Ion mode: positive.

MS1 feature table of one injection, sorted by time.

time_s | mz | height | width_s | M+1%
275 | 595.172 | 1.9e2 | 4 | -
275 | 679.117 | 1.4e2 | 4 | -
275 | 635.097 | 1.1e2 | 6 | -
275 | 449.107 | 9.9e1 | 5 | -
275 | 701.058 | 6.1e1 | 5 | -
275 | 633.103 | 6.0e1 | 7 | 37
275 | 534.064 | 7.5e1 | 4 | -
276 | 186.982 | 7.9e1 | 3 | -
276 | 129.055 | 4.6e1 | 9 | -
276 | 504.207 | 4.2e1 | 3 | -
276 | 503.195 | 1.2e2 | 3 | -
276 | 321.149 | 4.2e1 | 3 | -
277 | 1243.289 | 1.2e2 | 3 | 70
277 | 711.117 | 1.3e2 | 3 | -
277 | 1097.216 | 9.6e1 | 3 | -
277 | 1099.222 | 7.2e1 | 4 | -
277 | 662.099 | 5.1e1 | 4 | -
278 | 747.160 | 8.6e1 | 3 | 45
278 | 603.099 | 7.7e1 | 4 | -
278 | 631.167 | 7.4e1 | 3 | -
278 | 1127.233 | 7.3e1 | 2 | -
278 | 724.147 | 6.9e1 | 4 | -
278 | 713.115 | 5.8e1 | 4 | -
278 | 737.073 | 5.4e1 | 3 | -
278 | 303.049 | 1.0e2 | 4 | -
278 | 512.206 | 7.0e1 | 4 | -
278 | 334.027 | 5.3e1 | 3 | -
278 | 149.025 | 3.9e1 | 10 | -
279 | 460.122 | 5.3e1 | 3 | -
279 | 331.160 | 3.9e1 | 4 | -
279 | 147.046 | 1.4e2 | 3 | -
279 | 603.222 | 4.3e1 | 5 | -
280 | 292.203 | 1.7e2 | 3 | 22
280 | 322.989 | 7.8e1 | 5 | -
280 | 139.989 | 7.0e1 | 14 | -
280 | 178.993 | 4.6e1 | 25 | -
281 | 140.995 | 8.9e1 | 11 | -
281 | 322.994 | 6.5e1 | 5 | -
281 | 297.082 | 4.6e1 | 3 | -
281 | 130.968 | 4.2e1 | 17 | -
281 | 114.957 | 4.1e1 | 3 | -
281 | 590.275 | 3.9e1 | 3 | -
282 | 322.213 | 1.4e2 | 3 | 16
282 | 130.067 | 5.1e1 | 3 | -
282 | 154.968 | 8.0e1 | 37 | -
282 | 348.008 | 6.3e1 | 5 | -
283 | 305.977 | 7.3e1 | 3 | -
283 | 114.961 | 5.0e1 | 9 | -
283 | 133.976 | 5.0e1 | 13 | -
284 | 188.112 | 1.2e2 | 3 | -
284 | 373.133 | 7.4e1 | 6 | -
285 | 563.075 | 2.0e2 | 4 | -
285 | 325.110 | 1.1e2 | 3 | -
285 | 373.129 | 9.5e1 | 7 | -
285 | 471.131 | 8.8e1 | 3 | -
285 | 565.070 | 6.9e1 | 2 | -
285 | 147.934 | 6.0e1 | 6 | -
285 | 564.069 | 4.5e1 | 4 | -
285 | 337.107 | 5.6e1 | 3 | -
285 | 128.954 | 4.4e1 | 18 | -
286 | 125.969 | 5.2e1 | 5 | -
286 | 186.976 | 1.0e2 | 6 | -
286 | 207.068 | 1.0e2 | 3 | -
286 | 448.236 | 4.3e1 | 3 | -
287 | 145.956 | 9.0e1 | 9 | -
287 | 140.997 | 7.4e1 | 9 | -
287 | 451.117 | 7.8e1 | 4 | -
287 | 595.176 | 6.1e1 | 6 | -
288 | 336.989 | 1.3e2 | 4 | -
288 | 541.185 | 7.5e1 | 4 | -
288 | 338.985 | 6.8e1 | 3 | -
288 | 565.075 | 6.4e1 | 4 | -
288 | 142.991 | 4.2e1 | 6 | -
289 | 512.210 | 1.2e2 | 4 | -
289 | 489.143 | 8.8e1 | 3 | -
289 | 417.973 | 5.5e1 | 4 | -
289 | 905.160 | 1.5e2 | 3 | -
289 | 833.243 | 9.5e1 | 3 | -
289 | 392.043 | 7.9e1 | 4 | -
290 | 358.113 | 1.3e2 | 3 | -
290 | 327.072 | 8.5e1 | 4 | -
290 | 731.100 | 7.8e1 | 5 | -
290 | 776.096 | 6.9e1 | 3 | -
290 | 531.036 | 6.3e1 | 3 | -
290 | 717.041 | 5.8e1 | 3 | -
290 | 202.128 | 4.9e1 | 9 | -
290 | 733.098 | 4.9e1 | 3 | -
290 | 350.010 | 4.2e1 | 3 | -
290 | 379.042 | 1.9e2 | 4 | -
290 | 207.414 | 1.4e2 | 2 | -
290 | 1070.185 | 1.2e2 | 2 | -
290 | 398.023 | 1.1e2 | 4 | -
290 | 373.072 | 9.5e1 | 4 | -
290 | 734.088 | 9.3e1 | 3 | -
290 | 621.081 | 9.1e1 | 3 | -
290 | 742.105 | 7.6e1 | 3 | -
290 | 477.038 | 7.1e1 | 4 | -
290 | 809.320 | 6.4e1 | 3 | -
290 | 415.024 | 5.1e1 | 4 | -
290 | 601.068 | 4.9e1 | 3 | -
